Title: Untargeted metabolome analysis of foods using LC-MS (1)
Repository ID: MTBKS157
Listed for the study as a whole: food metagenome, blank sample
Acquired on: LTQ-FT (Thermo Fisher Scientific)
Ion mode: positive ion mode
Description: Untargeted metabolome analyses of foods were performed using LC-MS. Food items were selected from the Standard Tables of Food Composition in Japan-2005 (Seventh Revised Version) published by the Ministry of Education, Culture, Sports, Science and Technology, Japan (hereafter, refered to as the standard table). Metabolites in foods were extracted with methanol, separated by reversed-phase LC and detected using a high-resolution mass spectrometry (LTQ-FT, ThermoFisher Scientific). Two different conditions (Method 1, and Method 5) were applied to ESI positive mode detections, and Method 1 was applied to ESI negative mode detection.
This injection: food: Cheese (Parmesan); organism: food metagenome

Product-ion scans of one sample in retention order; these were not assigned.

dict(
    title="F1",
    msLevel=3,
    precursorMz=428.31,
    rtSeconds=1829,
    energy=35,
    msms=[(237.2959, 10), (251.4601, 9), (272.2996, 25), (280.0617, 13), (282.3896, 24), (297.4388, 6), (299.2351, 53), (300.1104, 100), (316.9604, 9), (322.3740, 9), (411.4015, 57)]
)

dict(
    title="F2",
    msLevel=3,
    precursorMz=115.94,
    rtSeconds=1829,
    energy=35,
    msms=[(69.9368, 100)]
)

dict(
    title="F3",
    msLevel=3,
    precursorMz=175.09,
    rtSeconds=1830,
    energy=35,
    msms=[(59.8821, 20), (112.0531, 11), (116.0477, 40), (130.1589, 12), (139.8502, 10), (157.1170, 73), (158.0280, 100)]
)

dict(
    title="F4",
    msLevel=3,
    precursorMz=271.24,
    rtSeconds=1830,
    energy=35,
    msms=[(115.2663, 7), (156.8036, 5), (185.2846, 7), (211.0967, 42), (225.1469, 47), (229.2225, 100), (241.4042, 6), (243.1351, 21), (253.5578, 11), (254.4844, 5)]
)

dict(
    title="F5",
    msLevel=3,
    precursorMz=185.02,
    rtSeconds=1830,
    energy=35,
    msms=[(68.7791, 4), (85.9449, 100), (100.0168, 13), (117.0165, 2), (156.9467, 11)]
)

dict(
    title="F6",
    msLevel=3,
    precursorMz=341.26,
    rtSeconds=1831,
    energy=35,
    msms=[(197.0720, 15), (210.1957, 46), (213.8389, 3), (231.0797, 5), (306.2343, 4), (313.3006, 6), (323.3554, 100), (324.2294, 5)]
)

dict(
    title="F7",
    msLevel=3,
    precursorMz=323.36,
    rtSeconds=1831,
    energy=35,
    msms=[(194.9712, 11), (254.2161, 23), (288.4368, 13), (306.3845, 100)]
)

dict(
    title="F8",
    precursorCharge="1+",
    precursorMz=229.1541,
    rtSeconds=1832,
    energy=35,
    msms=[(69.9562, 11), (85.8798, 4), (116.0028, 100), (183.1273, 10), (210.8783, 2)]
)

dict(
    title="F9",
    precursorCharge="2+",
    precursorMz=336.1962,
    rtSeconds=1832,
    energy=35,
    msms=[(300.1118, 4), (327.8178, 100), (372.2375, 9), (485.3534, 4)]
)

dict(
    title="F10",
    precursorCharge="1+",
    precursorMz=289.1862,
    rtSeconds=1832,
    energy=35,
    msms=[(112.9286, 4), (114.0924, 3), (114.9964, 3), (116.0507, 13), (130.0007, 2), (157.9873, 11), (175.0570, 100), (211.0575, 5), (229.1113, 30), (230.2370, 21), (254.0952, 5), (255.2362, 19), (271.1922, 39), (272.1880, 11)]
)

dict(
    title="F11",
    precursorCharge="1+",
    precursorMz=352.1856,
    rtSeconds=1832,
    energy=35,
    msms=[(249.0776, 4), (277.0531, 100), (335.0128, 2)]
)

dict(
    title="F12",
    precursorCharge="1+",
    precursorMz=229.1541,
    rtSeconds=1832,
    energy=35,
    msms=[(71.8790, 32), (85.9693, 88), (118.0366, 13), (132.0533, 35), (139.1848, 2), (146.9574, 3), (174.0901, 2), (185.1202, 96), (203.0125, 3), (213.0609, 100), (222.0685, 24)]
)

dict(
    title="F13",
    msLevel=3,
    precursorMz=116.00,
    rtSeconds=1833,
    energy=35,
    msms=[(69.9046, 100), (86.8029, 3)]
)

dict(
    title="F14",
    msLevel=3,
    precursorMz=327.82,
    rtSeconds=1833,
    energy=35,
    msms=[(129.0039, 2), (170.1351, 100), (171.1568, 5), (226.1395, 9), (227.1856, 2), (233.7009, 2), (244.1718, 34), (245.2481, 2), (255.1325, 19), (256.1835, 7), (257.3270, 4), (271.1311, 2), (281.1443, 6), (283.1018, 26), (304.6639, 2), (305.4008, 12), (313.7421, 4), (318.6083, 2), (319.2674, 10)]
)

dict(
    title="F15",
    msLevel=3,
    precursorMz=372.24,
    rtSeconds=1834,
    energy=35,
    msms=[(354.4108, 100), (355.3069, 95)]
)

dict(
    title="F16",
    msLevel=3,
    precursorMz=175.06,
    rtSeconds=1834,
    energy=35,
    msms=[(59.9243, 52), (112.0253, 6), (115.9098, 100), (130.0429, 43), (139.3605, 8), (157.0522, 23), (158.1627, 82)]
)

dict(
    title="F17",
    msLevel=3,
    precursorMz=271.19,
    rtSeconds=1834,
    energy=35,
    msms=[(114.8060, 16), (211.1914, 25), (225.1454, 31), (227.9902, 8), (229.1452, 100), (243.1494, 37)]
)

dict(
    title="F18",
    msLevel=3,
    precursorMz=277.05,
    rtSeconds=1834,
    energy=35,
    msms=[(249.1570, 100)]
)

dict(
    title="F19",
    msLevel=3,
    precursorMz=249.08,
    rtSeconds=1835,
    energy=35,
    msms=[(136.0905, 57), (163.7408, 6), (204.1694, 100)]
)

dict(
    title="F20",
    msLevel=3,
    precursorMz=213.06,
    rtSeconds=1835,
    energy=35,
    msms=[(126.5351, 4), (140.6003, 75), (154.5194, 4), (167.5296, 5), (184.5342, 10), (185.1466, 100)]
)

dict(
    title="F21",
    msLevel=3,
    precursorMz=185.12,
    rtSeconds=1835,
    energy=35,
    msms=[(71.8740, 28), (85.9579, 100), (156.8423, 50)]
)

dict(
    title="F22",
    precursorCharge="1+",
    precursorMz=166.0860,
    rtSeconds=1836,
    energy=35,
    msms=[(119.9445, 100), (149.0172, 7)]
)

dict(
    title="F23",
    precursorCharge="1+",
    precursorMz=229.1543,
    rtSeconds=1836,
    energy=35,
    msms=[(70.0008, 16), (116.0342, 100), (183.0560, 10), (211.0943, 7)]
)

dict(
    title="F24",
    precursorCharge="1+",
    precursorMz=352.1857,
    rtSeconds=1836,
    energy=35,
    msms=[(249.1116, 5), (277.0589, 100)]
)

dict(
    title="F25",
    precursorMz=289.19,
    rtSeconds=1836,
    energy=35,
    msms=[(114.1434, 3), (115.0116, 7), (116.0996, 11), (158.0809, 12), (167.0536, 4), (175.0684, 100), (210.2432, 4), (211.1054, 5), (229.1809, 33), (230.2207, 23), (247.0938, 3), (255.1546, 16), (271.2075, 45), (272.2009, 9)]
)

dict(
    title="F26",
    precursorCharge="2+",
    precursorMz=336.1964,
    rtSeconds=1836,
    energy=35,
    msms=[(272.2640, 3), (300.0697, 5), (327.8401, 100), (372.3246, 9), (485.3884, 4), (540.3799, 3)]
)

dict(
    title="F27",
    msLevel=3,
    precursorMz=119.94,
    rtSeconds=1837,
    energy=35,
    msms=[(79.8382, 4), (92.9825, 100), (103.0856, 7)]
)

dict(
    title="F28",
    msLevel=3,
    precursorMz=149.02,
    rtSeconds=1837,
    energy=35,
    msms=[(125.9114, 3), (130.9537, 100)]
)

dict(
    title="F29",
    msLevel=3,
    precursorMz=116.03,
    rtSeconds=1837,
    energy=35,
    msms=[(70.0296, 100)]
)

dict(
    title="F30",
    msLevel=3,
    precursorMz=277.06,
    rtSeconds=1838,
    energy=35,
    msms=[(249.1120, 100)]
)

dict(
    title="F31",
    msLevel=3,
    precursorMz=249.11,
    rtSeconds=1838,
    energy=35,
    msms=[(85.9819, 70), (136.0249, 93), (148.1019, 7), (164.1593, 85), (204.0990, 100)]
)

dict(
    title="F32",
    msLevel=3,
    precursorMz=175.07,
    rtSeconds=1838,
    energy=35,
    msms=[(59.8979, 10), (69.9593, 3), (111.9248, 2), (115.9833, 30), (130.1435, 20), (157.0134, 100), (158.0611, 74)]
)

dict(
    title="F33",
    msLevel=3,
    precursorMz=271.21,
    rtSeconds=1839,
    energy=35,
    msms=[(86.9276, 3), (111.8655, 4), (114.9092, 12), (211.1432, 71), (225.1196, 25), (228.1201, 9), (229.2587, 100), (236.2587, 3), (240.2135, 6), (243.1683, 23), (253.2285, 9)]
)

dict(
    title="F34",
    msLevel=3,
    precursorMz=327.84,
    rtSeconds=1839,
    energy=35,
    msms=[(129.2063, 5), (170.0785, 100), (187.0419, 4), (226.3023, 7), (227.1724, 6), (234.2674, 4), (242.6859, 4), (243.3517, 3), (244.2890, 41), (253.2477, 13), (255.1934, 10), (256.2766, 16), (257.1060, 7), (280.9897, 8), (283.2932, 17), (284.1884, 7), (286.2778, 5), (305.2549, 7), (305.8864, 3), (313.6275, 11), (319.4537, 14), (322.1824, 8)]
)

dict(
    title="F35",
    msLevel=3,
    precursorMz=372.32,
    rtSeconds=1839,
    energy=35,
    msms=[(354.2671, 100), (355.3212, 96)]
)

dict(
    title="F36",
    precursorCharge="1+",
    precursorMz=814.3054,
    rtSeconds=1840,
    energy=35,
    msms=[(287.1439, 12), (317.9380, 30), (336.0570, 17), (460.2166, 19), (496.9507, 15), (521.1604, 63), (553.9792, 4), (720.1577, 3), (752.2679, 21), (796.1204, 100)]
)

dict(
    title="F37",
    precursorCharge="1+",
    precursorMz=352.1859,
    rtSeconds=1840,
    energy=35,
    msms=[(249.2043, 7), (277.1462, 100)]
)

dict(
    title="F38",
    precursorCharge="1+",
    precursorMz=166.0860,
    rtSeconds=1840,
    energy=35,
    msms=[(120.0341, 100), (148.9295, 8)]
)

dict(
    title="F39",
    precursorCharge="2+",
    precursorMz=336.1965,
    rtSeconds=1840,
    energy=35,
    msms=[(169.9680, 2), (272.2166, 4), (300.0929, 7), (327.8448, 100), (372.3763, 9), (485.4868, 4), (540.4495, 3)]
)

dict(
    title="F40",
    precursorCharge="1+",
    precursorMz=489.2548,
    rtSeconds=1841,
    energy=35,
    msms=[(147.9723, 21), (215.1584, 2), (225.1055, 3), (229.2078, 5), (243.0322, 33), (247.1321, 100), (259.2530, 5), (296.1318, 10), (297.1547, 2), (312.1274, 3), (314.2426, 2), (324.1312, 50), (338.8882, 3), (342.1481, 95), (374.2480, 4), (443.3577, 4), (453.0874, 9), (454.0621, 3), (471.1923, 26), (472.2831, 5)]
)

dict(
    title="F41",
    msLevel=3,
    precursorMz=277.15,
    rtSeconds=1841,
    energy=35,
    msms=[(249.1046, 100)]
)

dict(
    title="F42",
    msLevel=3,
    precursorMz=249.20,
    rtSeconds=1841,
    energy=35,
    msms=[(135.9959, 33), (164.2022, 47), (193.1004, 29), (204.2133, 100)]
)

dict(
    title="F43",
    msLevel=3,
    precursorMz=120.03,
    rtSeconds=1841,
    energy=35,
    msms=[(93.0502, 100), (94.0412, 4), (102.9225, 15)]
)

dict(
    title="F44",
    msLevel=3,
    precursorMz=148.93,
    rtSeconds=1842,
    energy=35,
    msms=[(130.9916, 100)]
)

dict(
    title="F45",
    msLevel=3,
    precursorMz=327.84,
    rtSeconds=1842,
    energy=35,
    msms=[(129.1386, 3), (130.1704, 2), (147.1513, 3), (170.0662, 100), (171.0267, 5), (208.1647, 2), (226.2820, 8), (244.1867, 35), (249.7473, 4), (255.1999, 11), (256.2361, 8), (271.3055, 3), (280.9641, 6), (283.1362, 24), (300.0157, 3), (310.3182, 9), (313.8427, 6), (318.9099, 10), (322.4208, 2)]
)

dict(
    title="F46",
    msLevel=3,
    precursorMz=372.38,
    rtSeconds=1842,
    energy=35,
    msms=[(336.1911, 2), (354.3077, 87), (355.2358, 100)]
)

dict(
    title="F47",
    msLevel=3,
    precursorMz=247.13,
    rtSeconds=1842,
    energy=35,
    msms=[(129.8393, 3), (147.9376, 100), (229.1547, 4)]
)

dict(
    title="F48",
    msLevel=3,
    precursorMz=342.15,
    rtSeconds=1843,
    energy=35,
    msms=[(243.1875, 57), (296.4418, 18), (323.8802, 100)]
)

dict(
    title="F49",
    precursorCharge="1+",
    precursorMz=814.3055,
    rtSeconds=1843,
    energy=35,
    msms=[(228.1670, 2), (318.1553, 47), (335.9118, 4), (389.1652, 3), (406.4211, 7), (479.0704, 5), (497.1343, 4), (521.2457, 100), (539.1420, 14), (581.5183, 4), (587.5634, 3), (677.6250, 3), (715.4356, 4), (795.6756, 3), (796.3050, 92)]
)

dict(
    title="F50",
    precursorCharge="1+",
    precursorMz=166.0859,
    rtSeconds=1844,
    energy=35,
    msms=[(119.9311, 100), (148.9996, 9)]
)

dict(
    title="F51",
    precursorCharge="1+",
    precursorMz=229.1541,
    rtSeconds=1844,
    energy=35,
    msms=[(71.9872, 25), (85.9488, 80), (117.8513, 8), (132.0547, 37), (185.1378, 100), (202.8010, 9), (213.0222, 83), (222.1583, 3)]
)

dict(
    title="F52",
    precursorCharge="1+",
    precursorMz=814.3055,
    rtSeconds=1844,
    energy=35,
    msms=[(317.9363, 31), (419.4783, 22), (497.2139, 28), (511.5970, 33), (513.2126, 62), (521.5413, 17), (522.1776, 44), (540.2159, 23), (593.8084, 69), (649.9496, 11), (686.3193, 82), (748.9588, 55), (796.1295, 32), (797.6259, 100)]
)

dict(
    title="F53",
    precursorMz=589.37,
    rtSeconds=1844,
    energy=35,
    msms=[(241.0640, 12), (302.3271, 2), (354.0439, 3), (372.2200, 4), (374.3268, 8), (458.5421, 11), (476.3884, 100), (477.4183, 8), (527.3156, 2), (546.3234, 5), (571.5739, 7), (572.3889, 21)]
)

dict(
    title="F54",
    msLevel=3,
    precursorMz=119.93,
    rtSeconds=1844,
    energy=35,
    msms=[(90.8689, 6), (93.0363, 100), (93.9115, 18), (102.9660, 11)]
)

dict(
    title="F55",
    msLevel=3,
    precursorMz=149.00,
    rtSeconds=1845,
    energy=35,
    msms=[(130.9247, 100)]
)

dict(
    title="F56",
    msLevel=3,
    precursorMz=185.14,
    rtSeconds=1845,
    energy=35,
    msms=[(71.9105, 12), (85.9992, 100), (100.0562, 4), (113.9590, 10), (116.9125, 9), (156.7630, 14), (157.9144, 3)]
)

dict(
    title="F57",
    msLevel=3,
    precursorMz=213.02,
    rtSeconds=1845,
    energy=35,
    msms=[(185.1064, 100)]
)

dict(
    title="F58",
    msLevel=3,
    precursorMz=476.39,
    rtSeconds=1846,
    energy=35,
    msms=[(154.5680, 21), (158.0477, 40), (175.0398, 23), (200.8954, 13), (241.2967, 9), (259.0974, 22), (302.2274, 71), (353.1249, 43), (405.4345, 9), (423.4582, 17), (432.4463, 36), (441.2755, 67), (446.4212, 18), (458.5611, 100), (459.4139, 28), (460.1170, 58)]
)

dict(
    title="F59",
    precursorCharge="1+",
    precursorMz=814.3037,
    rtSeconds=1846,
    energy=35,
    msms=[(318.2381, 30), (478.9954, 5), (521.2365, 100), (538.7311, 3), (539.5575, 4), (540.7639, 3), (669.4256, 2), (672.2104, 3), (696.0410, 21), (796.2634, 82)]
)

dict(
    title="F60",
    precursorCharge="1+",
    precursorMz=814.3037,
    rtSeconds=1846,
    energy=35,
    msms=[(318.0494, 62), (337.2940, 25), (379.3680, 5), (496.9540, 10), (498.3892, 6), (521.2495, 17), (522.2333, 100), (539.1479, 29), (563.2393, 5), (779.0165, 28), (787.1466, 9), (796.4699, 59), (797.3751, 62), (806.9943, 28)]
)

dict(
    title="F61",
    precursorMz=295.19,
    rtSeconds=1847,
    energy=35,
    msms=[(166.2104, 2), (173.0902, 57), (174.0309, 2), (196.2368, 2), (201.0262, 100), (263.0060, 3), (269.0413, 2), (277.1815, 14), (278.1557, 5), (280.2050, 8), (283.6935, 4), (286.3239, 78), (287.3410, 2)]
)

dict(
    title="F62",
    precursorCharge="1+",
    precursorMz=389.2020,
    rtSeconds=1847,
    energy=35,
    msms=[(240.1740, 34), (242.1126, 6), (243.2234, 3), (258.2420, 2), (260.1912, 14), (296.2642, 3), (352.9802, 2), (371.1977, 100)]
)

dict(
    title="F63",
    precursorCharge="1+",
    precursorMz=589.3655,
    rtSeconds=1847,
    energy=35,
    msms=[(241.1890, 3), (311.0692, 5), (325.8818, 3), (328.2540, 2), (355.3743, 7), (372.2456, 6), (374.2750, 9), (410.4847, 3), (441.3013, 3), (458.2582, 8), (475.8390, 3), (476.5176, 100), (495.3033, 2), (536.4518, 2), (545.5494, 5), (554.6525, 10), (559.4396, 7), (571.7010, 8), (572.4992, 23)]
)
